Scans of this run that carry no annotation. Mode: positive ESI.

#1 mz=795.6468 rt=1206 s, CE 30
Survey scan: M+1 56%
│ Product m/z │ norm. int. │
│ 145.9069 │ 70 │
│ 301.2754 │ 61 │
│ 505.4224 │ 74 │
│ 795.6514 │ 999 │

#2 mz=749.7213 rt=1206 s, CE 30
│ Product m/z │ norm. int. │
│ 88.1119 │ 999 │
│ 89.1152 │ 83 │

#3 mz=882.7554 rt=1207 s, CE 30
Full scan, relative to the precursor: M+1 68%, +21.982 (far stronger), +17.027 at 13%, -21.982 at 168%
│ Product m/z │ norm. int. │
│ 93.0699 │ 500 │
│ 95.0853 │ 999 │
│ 107.0856 │ 698 │
│ 119.0856 │ 641 │
│ 262.2260 │ 610 │
│ 561.4783 │ 756 │
│ 586.4875 │ 756 │
│ 587.4933 │ 529 │
│ 604.0567 │ 506 │

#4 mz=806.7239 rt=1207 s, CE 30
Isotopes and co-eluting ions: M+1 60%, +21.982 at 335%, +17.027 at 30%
│ Product m/z │ norm. int. │
│ 87.8324 │ 360 │
│ 119.8250 │ 382 │
│ 184.0739 │ 999 │
│ 346.5710 │ 328 │

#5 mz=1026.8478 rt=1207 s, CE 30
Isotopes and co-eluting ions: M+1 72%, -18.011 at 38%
│ Product m/z │ norm. int. │
│ 109.8847 │ 153 │
│ 181.9237 │ 146 │
│ 265.9719 │ 160 │
│ 266.0203 │ 154 │
│ 310.3102 │ 385 │
│ 311.3144 │ 322 │
│ 617.5543 │ 283 │
│ 618.5549 │ 685 │
│ 619.5569 │ 999 │
│ 819.2837 │ 153 │

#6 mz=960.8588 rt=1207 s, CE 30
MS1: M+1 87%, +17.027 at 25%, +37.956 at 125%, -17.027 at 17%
│ Product m/z │ norm. int. │
│ 102.1277 │ 991 │
│ 138.1045 │ 767 │
│ 385.3583 │ 999 │
│ 601.2892 │ 787 │
│ 941.6943 │ 952 │

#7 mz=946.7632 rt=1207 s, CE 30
│ Product m/z │ norm. int. │
│ 105.0702 │ 569 │
│ 107.0851 │ 625 │
│ 109.1013 │ 876 │
│ 121.1012 │ 999 │
│ 131.0854 │ 906 │
│ 193.9982 │ 525 │
│ 588.3295 │ 532 │
│ 601.5189 │ 527 │
│ 629.5428 │ 548 │
│ 645.4798 │ 769 │

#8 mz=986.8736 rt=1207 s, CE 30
│ Product m/z │ norm. int. │
│ 310.3108 │ 382 │
│ 532.7409 │ 302 │
│ 579.5367 │ 999 │
│ 665.7280 │ 296 │
│ 677.2488 │ 343 │

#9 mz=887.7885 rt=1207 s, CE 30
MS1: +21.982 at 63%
│ Product m/z │ norm. int. │
│ 93.0697 │ 437 │
│ 95.0855 │ 723 │
│ 102.1277 │ 666 │
│ 109.1012 │ 557 │
│ 121.1015 │ 857 │
│ 187.1473 │ 453 │
│ 201.1628 │ 463 │
│ 267.2120 │ 434 │
│ 285.2216 │ 999 │
│ 325.2744 │ 564 │

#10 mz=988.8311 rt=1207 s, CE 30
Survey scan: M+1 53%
│ Product m/z │ norm. int. │
│ 204.7479 │ 718 │
│ 596.2921 │ 795 │
│ 650.1994 │ 999 │

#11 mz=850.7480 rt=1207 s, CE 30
│ Product m/z │ norm. int. │
│ 89.1159 │ 533 │
│ 95.0850 │ 660 │
│ 109.1014 │ 732 │
│ 180.9618 │ 534 │
│ 217.0919 │ 523 │
│ 260.9481 │ 488 │
│ 332.1540 │ 543 │
│ 378.7665 │ 579 │
│ 591.5314 │ 999 │

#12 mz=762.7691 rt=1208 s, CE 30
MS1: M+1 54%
│ Product m/z │ norm. int. │
│ 102.1275 │ 999 │

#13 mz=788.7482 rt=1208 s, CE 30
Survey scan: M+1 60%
│ Product m/z │ norm. int. │
│ 88.1119 │ 999 │
│ 184.0737 │ 164 │
│ 308.7787 │ 53 │
│ 431.2792 │ 49 │
│ 614.9179 │ 50 │
│ 645.2402 │ 53 │
│ 647.1432 │ 76 │

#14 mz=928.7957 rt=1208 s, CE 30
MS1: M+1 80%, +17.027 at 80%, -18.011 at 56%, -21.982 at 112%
│ Product m/z │ norm. int. │
│ 105.0698 │ 367 │
│ 107.0854 │ 500 │
│ 109.1012 │ 698 │
│ 119.0855 │ 341 │
│ 133.1009 │ 391 │
│ 147.1170 │ 479 │
│ 184.0739 │ 530 │
│ 277.2160 │ 999 │
│ 589.5192 │ 463 │
│ 629.5134 │ 737 │

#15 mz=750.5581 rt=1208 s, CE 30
│ Product m/z │ norm. int. │
│ 88.1119 │ 999 │
│ 89.1152 │ 110 │
│ 102.1274 │ 30 │

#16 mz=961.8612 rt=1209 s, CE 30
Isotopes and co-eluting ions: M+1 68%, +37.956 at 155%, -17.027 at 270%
│ Product m/z │ norm. int. │
│ 102.1279 │ 939 │
│ 165.2151 │ 746 │
│ 505.9178 │ 736 │
│ 615.5343 │ 999 │

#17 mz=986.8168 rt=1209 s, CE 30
│ Product m/z │ norm. int. │
│ 193.8629 │ 285 │
│ 310.3120 │ 340 │
│ 331.1801 │ 283 │
│ 565.5228 │ 329 │
│ 579.5369 │ 999 │

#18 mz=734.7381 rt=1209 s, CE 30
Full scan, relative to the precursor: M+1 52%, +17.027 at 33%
│ Product m/z │ norm. int. │
│ 88.1118 │ 999 │
│ 102.1275 │ 356 │
│ 159.1178 │ 373 │
│ 168.9268 │ 355 │
│ 354.3324 │ 395 │
│ 399.9117 │ 385 │

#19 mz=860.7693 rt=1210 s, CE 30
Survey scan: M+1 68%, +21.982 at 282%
│ Product m/z │ norm. int. │
│ 95.0857 │ 533 │
│ 102.1278 │ 879 │
│ 109.1011 │ 405 │
│ 135.1163 │ 331 │
│ 158.8551 │ 286 │
│ 184.0739 │ 463 │
│ 549.4859 │ 999 │
│ 557.4573 │ 309 │
│ 570.6682 │ 277 │
│ 622.2138 │ 372 │

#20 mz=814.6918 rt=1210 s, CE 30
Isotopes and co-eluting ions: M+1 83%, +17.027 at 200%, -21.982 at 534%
│ Product m/z │ norm. int. │
│ 184.0735 │ 999 │
│ 200.9013 │ 552 │
│ 210.0084 │ 581 │
│ 240.1512 │ 495 │
│ 385.1716 │ 526 │
│ 403.8744 │ 515 │
│ 431.8915 │ 503 │
│ 509.4141 │ 591 │

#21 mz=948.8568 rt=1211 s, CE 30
│ Product m/z │ norm. int. │
│ 102.1278 │ 999 │
│ 131.4453 │ 944 │
│ 474.6213 │ 998 │
│ 617.5451 │ 949 │

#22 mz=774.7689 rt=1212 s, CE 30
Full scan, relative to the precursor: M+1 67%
│ Product m/z │ norm. int. │
│ 88.1119 │ 999 │
│ 184.0730 │ 34 │

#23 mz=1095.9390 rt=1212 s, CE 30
│ Product m/z │ norm. int. │
│ 149.4062 │ 418 │
│ 307.2986 │ 556 │
│ 310.3111 │ 999 │

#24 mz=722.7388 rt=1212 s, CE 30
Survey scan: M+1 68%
│ Product m/z │ norm. int. │
│ 88.1119 │ 999 │
│ 149.5642 │ 56 │
│ 190.8927 │ 65 │
│ 267.5751 │ 72 │

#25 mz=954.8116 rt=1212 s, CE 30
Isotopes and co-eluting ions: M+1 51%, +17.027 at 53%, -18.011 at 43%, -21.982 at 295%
│ Product m/z │ norm. int. │
│ 106.4830 │ 606 │
│ 106.8029 │ 514 │
│ 252.6823 │ 568 │
│ 316.3162 │ 540 │
│ 617.5501 │ 999 │

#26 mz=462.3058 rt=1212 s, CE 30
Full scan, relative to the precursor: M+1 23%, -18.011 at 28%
│ Product m/z │ norm. int. │
│ 53.6360 │ 112 │
│ 61.7361 │ 97 │
│ 88.1118 │ 999 │
│ 99.8209 │ 83 │
│ 102.1276 │ 473 │
│ 148.2400 │ 105 │
│ 181.2800 │ 95 │
│ 226.7691 │ 104 │
│ 364.6422 │ 94 │

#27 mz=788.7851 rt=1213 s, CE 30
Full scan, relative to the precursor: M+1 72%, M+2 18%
│ Product m/z │ norm. int. │
│ 88.1119 │ 47 │
│ 102.1274 │ 999 │
│ 184.0740 │ 85 │

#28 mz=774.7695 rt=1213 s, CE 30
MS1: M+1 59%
│ Product m/z │ norm. int. │
│ 88.1119 │ 999 │
│ 89.1154 │ 123 │
│ 184.0733 │ 56 │

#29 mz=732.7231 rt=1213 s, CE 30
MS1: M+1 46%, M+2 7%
│ Product m/z │ norm. int. │
│ 88.1119 │ 519 │
│ 89.0595 │ 780 │
│ 120.8823 │ 302 │
│ 133.0866 │ 999 │
│ 184.0735 │ 382 │
│ 252.9136 │ 395 │
│ 591.5649 │ 360 │

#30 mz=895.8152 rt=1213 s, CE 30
│ Product m/z │ norm. int. │
│ 95.0852 │ 937 │
│ 109.1012 │ 693 │
│ 146.1066 │ 403 │
│ 399.8910 │ 365 │
│ 574.4907 │ 692 │
│ 576.5013 │ 670 │
│ 577.5240 │ 567 │
│ 578.5231 │ 999 │

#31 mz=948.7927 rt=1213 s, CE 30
│ Product m/z │ norm. int. │
│ 121.1012 │ 994 │
│ 252.8809 │ 929 │
│ 356.1448 │ 999 │
│ 358.2987 │ 940 │

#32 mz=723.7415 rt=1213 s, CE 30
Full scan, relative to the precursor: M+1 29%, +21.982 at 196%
│ Product m/z │ norm. int. │
│ 86.1933 │ 193 │
│ 88.1120 │ 999 │
│ 106.1883 │ 183 │
│ 127.3789 │ 177 │
│ 134.2368 │ 206 │
│ 334.0644 │ 189 │

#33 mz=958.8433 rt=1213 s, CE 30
│ Product m/z │ norm. int. │
│ 109.1005 │ 938 │
│ 114.4665 │ 884 │
│ 116.0060 │ 999 │
│ 336.4274 │ 907 │

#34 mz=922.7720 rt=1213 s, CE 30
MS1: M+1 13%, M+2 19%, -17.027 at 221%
│ Product m/z │ norm. int. │
│ 97.1011 │ 535 │
│ 109.1012 │ 999 │
│ 119.0856 │ 680 │
│ 121.1016 │ 681 │
│ 135.1172 │ 574 │
│ 386.0794 │ 611 │
│ 603.5261 │ 725 │
│ 645.4841 │ 528 │
│ 669.5154 │ 518 │
│ 922.7609 │ 848 │

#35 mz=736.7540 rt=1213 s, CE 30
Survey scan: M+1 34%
│ Product m/z │ norm. int. │
│ 83.1737 │ 362 │
│ 88.1120 │ 787 │
│ 102.1277 │ 999 │
│ 122.7295 │ 291 │
│ 128.6935 │ 336 │
│ 154.4184 │ 328 │
│ 412.3643 │ 364 │

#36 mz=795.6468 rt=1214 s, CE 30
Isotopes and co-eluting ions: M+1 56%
│ Product m/z │ norm. int. │
│ 95.0854 │ 41 │
│ 102.1271 │ 58 │
│ 184.0739 │ 46 │
│ 477.8883 │ 38 │
│ 505.4288 │ 55 │
│ 527.4069 │ 39 │
│ 533.4580 │ 48 │
│ 555.4404 │ 80 │
│ 583.4811 │ 42 │
│ 795.6459 │ 999 │

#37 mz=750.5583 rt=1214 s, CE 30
│ Product m/z │ norm. int. │
│ 88.1119 │ 999 │

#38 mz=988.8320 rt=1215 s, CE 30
│ Product m/z │ norm. int. │
│ 176.4235 │ 803 │
│ 242.5189 │ 927 │
│ 562.1776 │ 916 │
│ 662.1650 │ 999 │
│ 743.4910 │ 781 │

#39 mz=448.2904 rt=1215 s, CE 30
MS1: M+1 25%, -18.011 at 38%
│ Product m/z │ norm. int. │
│ 74.0961 │ 78 │
│ 88.1119 │ 999 │
│ 91.0211 │ 70 │
│ 102.1278 │ 164 │

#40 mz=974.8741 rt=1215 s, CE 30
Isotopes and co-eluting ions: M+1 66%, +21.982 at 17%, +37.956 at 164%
│ Product m/z │ norm. int. │
│ 102.1276 │ 999 │
│ 122.1251 │ 252 │
│ 558.4008 │ 222 │

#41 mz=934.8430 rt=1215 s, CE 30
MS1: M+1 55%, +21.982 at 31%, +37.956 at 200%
│ Product m/z │ norm. int. │
│ 103.9681 │ 315 │
│ 119.0850 │ 406 │
│ 131.0854 │ 264 │
│ 357.8576 │ 265 │
│ 371.3183 │ 304 │
│ 580.1066 │ 331 │
│ 589.5204 │ 478 │
│ 603.5344 │ 305 │
│ 617.5485 │ 999 │
│ 633.4851 │ 497 │

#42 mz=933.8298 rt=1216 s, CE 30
│ Product m/z │ norm. int. │
│ 105.0696 │ 774 │
│ 109.1011 │ 715 │
│ 117.0697 │ 689 │
│ 119.0856 │ 999 │
│ 121.1014 │ 852 │
│ 131.0855 │ 891 │
│ 133.1017 │ 743 │
│ 325.2714 │ 662 │
│ 612.5036 │ 737 │
│ 613.5171 │ 588 │

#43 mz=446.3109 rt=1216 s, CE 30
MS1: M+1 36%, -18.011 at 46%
│ Product m/z │ norm. int. │
│ 88.1119 │ 999 │
│ 102.1276 │ 426 │
│ 109.7760 │ 84 │
│ 171.4770 │ 90 │
│ 211.9633 │ 96 │
│ 347.5031 │ 96 │

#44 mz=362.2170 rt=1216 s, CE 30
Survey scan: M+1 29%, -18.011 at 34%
│ Product m/z │ norm. int. │
│ 57.1752 │ 228 │
│ 67.7786 │ 255 │
│ 79.5871 │ 240 │
│ 84.3527 │ 239 │
│ 88.1118 │ 999 │
│ 96.6961 │ 234 │
│ 98.6671 │ 226 │
│ 111.5721 │ 205 │
│ 114.5267 │ 213 │
│ 197.5567 │ 224 │

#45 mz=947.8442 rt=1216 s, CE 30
│ Product m/z │ norm. int. │
│ 105.0702 │ 736 │
│ 107.0851 │ 707 │
│ 109.1011 │ 756 │
│ 121.1015 │ 871 │
│ 131.0858 │ 957 │
│ 145.1013 │ 670 │
│ 201.1644 │ 760 │
│ 616.5394 │ 999 │
│ 627.5298 │ 976 │
│ 628.5281 │ 764 │

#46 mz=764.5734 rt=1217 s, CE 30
│ Product m/z │ norm. int. │
│ 88.1120 │ 32 │
│ 102.1275 │ 999 │

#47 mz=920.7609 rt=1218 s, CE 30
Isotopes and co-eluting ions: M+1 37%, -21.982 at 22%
│ Product m/z │ norm. int. │
│ 353.1924 │ 483 │
│ 591.5293 │ 659 │
│ 605.5445 │ 999 │
│ 899.7584 │ 598 │

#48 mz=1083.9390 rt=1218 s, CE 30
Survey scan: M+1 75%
│ Product m/z │ norm. int. │
│ 148.1691 │ 486 │
│ 153.8585 │ 632 │
│ 193.2133 │ 520 │
│ 310.3109 │ 999 │
│ 589.5587 │ 881 │

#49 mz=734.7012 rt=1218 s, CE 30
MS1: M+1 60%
│ Product m/z │ norm. int. │
│ 88.1121 │ 999 │
│ 160.0929 │ 340 │
│ 592.8206 │ 421 │

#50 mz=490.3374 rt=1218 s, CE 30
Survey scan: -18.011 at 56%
│ Product m/z │ norm. int. │
│ 58.1730 │ 116 │
│ 88.1119 │ 999 │
│ 102.1277 │ 319 │
│ 129.1752 │ 92 │
│ 137.5329 │ 102 │
│ 205.3641 │ 106 │
│ 301.8802 │ 92 │

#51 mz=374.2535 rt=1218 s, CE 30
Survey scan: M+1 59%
│ Product m/z │ norm. int. │
│ 88.1118 │ 999 │
│ 102.1278 │ 346 │
│ 180.7871 │ 116 │
│ 351.9409 │ 134 │

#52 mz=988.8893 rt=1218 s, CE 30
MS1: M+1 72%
│ Product m/z │ norm. int. │
│ 235.8181 │ 999 │
│ 545.0738 │ 871 │
│ 567.1141 │ 921 │
│ 648.7833 │ 883 │
│ 764.9929 │ 949 │

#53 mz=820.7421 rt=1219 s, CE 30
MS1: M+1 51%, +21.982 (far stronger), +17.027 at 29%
│ Product m/z │ norm. int. │
│ 139.9806 │ 999 │
│ 271.4079 │ 829 │
│ 361.4217 │ 919 │

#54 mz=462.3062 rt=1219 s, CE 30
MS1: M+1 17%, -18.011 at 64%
│ Product m/z │ norm. int. │
│ 78.2735 │ 111 │
│ 82.6001 │ 135 │
│ 88.1118 │ 999 │
│ 102.1276 │ 634 │
│ 110.5951 │ 106 │
│ 286.2322 │ 119 │

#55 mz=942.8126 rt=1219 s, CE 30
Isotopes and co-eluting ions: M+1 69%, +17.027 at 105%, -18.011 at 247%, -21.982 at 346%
│ Product m/z │ norm. int. │
│ 102.1279 │ 999 │
│ 179.1421 │ 519 │
│ 184.0736 │ 973 │
│ 220.8370 │ 450 │
│ 343.1212 │ 523 │
│ 486.0017 │ 567 │
│ 603.5415 │ 587 │

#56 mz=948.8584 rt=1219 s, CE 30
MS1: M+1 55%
│ Product m/z │ norm. int. │
│ 102.1274 │ 999 │
│ 121.1012 │ 568 │
│ 179.8996 │ 587 │
│ 431.1673 │ 656 │
│ 603.5358 │ 690 │
│ 699.4772 │ 533 │
│ 879.4139 │ 706 │

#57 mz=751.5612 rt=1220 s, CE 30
│ Product m/z │ norm. int. │
│ 88.1119 │ 999 │
│ 89.1153 │ 65 │
│ 102.1273 │ 46 │

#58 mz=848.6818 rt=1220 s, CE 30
│ Product m/z │ norm. int. │
│ 231.2859 │ 74 │
│ 304.0440 │ 69 │
│ 419.0487 │ 83 │
│ 547.4692 │ 129 │
│ 561.4918 │ 105 │
│ 670.6410 │ 74 │
│ 848.6783 │ 999 │

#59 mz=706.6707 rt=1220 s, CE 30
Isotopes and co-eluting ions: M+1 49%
│ Product m/z │ norm. int. │
│ 83.0855 │ 671 │
│ 88.1120 │ 851 │
│ 97.1010 │ 992 │
│ 111.1167 │ 895 │
│ 245.2267 │ 767 │
│ 263.2363 │ 999 │
│ 304.0949 │ 526 │
│ 403.2067 │ 552 │
│ 495.2675 │ 555 │
│ 507.7499 │ 510 │

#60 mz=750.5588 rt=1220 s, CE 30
│ Product m/z │ norm. int. │
│ 88.1119 │ 999 │
│ 102.1279 │ 33 │

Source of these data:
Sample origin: Caenorhabditis elegans
Instrument: Thermo Orbitrap ID-X Tribrid
This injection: material: whole worms (day 1 adults); genotype: wild type; method: positive mode lipidomics, C18; time: day 1 adult; medium: NGM plates with OP50, 51 mM NaCl; chromatography: Reversed phase; Thermo Accucore Vanquish C18+ UHPLC (100 x 2.1mm, 1.5um)
Dataset: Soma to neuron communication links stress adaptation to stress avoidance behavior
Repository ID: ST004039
